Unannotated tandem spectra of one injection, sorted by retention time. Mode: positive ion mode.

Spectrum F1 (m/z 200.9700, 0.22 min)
- [84.9597:503]
- [116.9881:238]
- [134.9987:2490]
- [135.9995:258]
- [141.1021:203]
- [144.9830:226]
- [153.0093:1257]
- [162.9937:2603]
- [163.9943:273]
- [172.9779:903]
- [190.9885:10000]
- [191.9894:1115]
- [200.9727:1543]

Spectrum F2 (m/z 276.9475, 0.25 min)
- [113.0706:427]
- [122.9243:7310]
- [124.9225:10000]
- [131.0193:381]
- [143.0185:529]
- [145.0157:367]
- [147.0138:417]
- [155.0191:1261]
- [156.0203:597]
- [157.0166:1266]
- [170.0552:349]
- [174.0312:1373]
- [175.0262:1013]
- [187.0268:384]

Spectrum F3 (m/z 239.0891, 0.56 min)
- [87.0439:594]
- [101.0595:897]
- [107.9717:519]
- [179.1175:859]
- [221.1282:791]
- [239.0859:10000]

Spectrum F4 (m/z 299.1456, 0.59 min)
- [51.3902:461]
- [97.1974:473]
- [125.5000:521]
- [157.4057:497]
- [198.0814:521]
- [270.4959:555]
- [299.1468:10000]

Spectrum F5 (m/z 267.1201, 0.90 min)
- [132.8908:496]
- [182.0789:558]
- [237.0708:1946]
- [267.1187:10000]

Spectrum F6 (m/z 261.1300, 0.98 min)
- [58.8963:611]
- [75.9699:644]
- [86.0965:1757]
- [132.1023:1127]
- [261.1305:10000]

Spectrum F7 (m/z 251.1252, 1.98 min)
- [102.0463:256]
- [135.0808:330]
- [136.8871:287]
- [151.1230:462]
- [152.1040:296]
- [166.1215:321]
- [207.0993:309]
- [248.9495:317]
- [251.1249:10000]

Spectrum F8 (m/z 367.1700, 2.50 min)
- [67.9623:347]
- [90.0326:375]
- [326.3551:422]
- [367.1721:10000]

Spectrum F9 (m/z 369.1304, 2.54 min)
- [104.9689:147]
- [279.9810:146]
- [351.1779:263]
- [369.1311:10000]

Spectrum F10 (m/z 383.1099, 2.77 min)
- [227.0891:184]
- [365.1935:243]
- [383.1097:10000]

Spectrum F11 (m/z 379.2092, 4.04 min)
- [109.0652:824]
- [109.1011:623]
- [111.0807:975]
- [121.0647:809]
- [125.0959:1293]
- [163.1117:729]
- [177.0909:706]
- [180.9215:674]
- [184.7740:695]
- [263.1250:1161]
- [379.2113:10000]

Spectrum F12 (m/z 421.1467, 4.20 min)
- [70.0252:243]
- [105.0777:323]
- [123.0427:307]
- [125.0965:486]
- [149.0956:292]
- [188.7877:266]
- [204.0433:373]
- [210.1718:294]
- [261.9855:302]
- [280.2470:285]
- [305.1338:369]
- [421.1449:10000]

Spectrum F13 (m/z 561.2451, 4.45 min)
- [78.0997:347]
- [112.1310:373]
- [336.1327:2935]
- [539.5478:412]
- [561.2478:10000]

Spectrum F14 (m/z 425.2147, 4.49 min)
- [79.0545:236]
- [81.0698:309]
- [95.0855:387]
- [97.1013:218]
- [107.0854:320]
- [111.0428:259]
- [149.0980:267]
- [269.1360:331]
- [425.2130:10000]

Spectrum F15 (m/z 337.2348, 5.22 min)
- [69.0703:749]
- [71.0858:595]
- [71.9837:682]
- [79.0541:668]
- [81.0701:729]
- [95.0854:1085]
- [107.0856:1229]
- [121.1009:731]
- [145.1008:592]
- [167.1073:763]
- [209.1168:707]
- [291.1974:629]
- [319.2427:1118]
- [337.2369:10000]

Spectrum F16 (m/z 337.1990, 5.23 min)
- [54.0777:472]
- [95.0854:676]
- [99.0440:595]
- [107.0860:651]
- [109.1011:679]
- [123.0801:570]
- [125.0954:625]
- [135.0806:663]
- [163.1122:625]
- [240.8159:566]
- [253.2746:652]
- [255.1740:699]
- [319.2409:1212]
- [337.1975:10000]

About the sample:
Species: Homo sapiens
Mass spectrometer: Q Exactive
Extract: ethanol-water (9:1)
Method: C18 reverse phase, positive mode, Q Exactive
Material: stool
Treatment: baseline (normal sleep)
Time: visit 2
Project: ONR Primary - Stool
Keywords: metabolomics, GNPS, Humans, Sleep
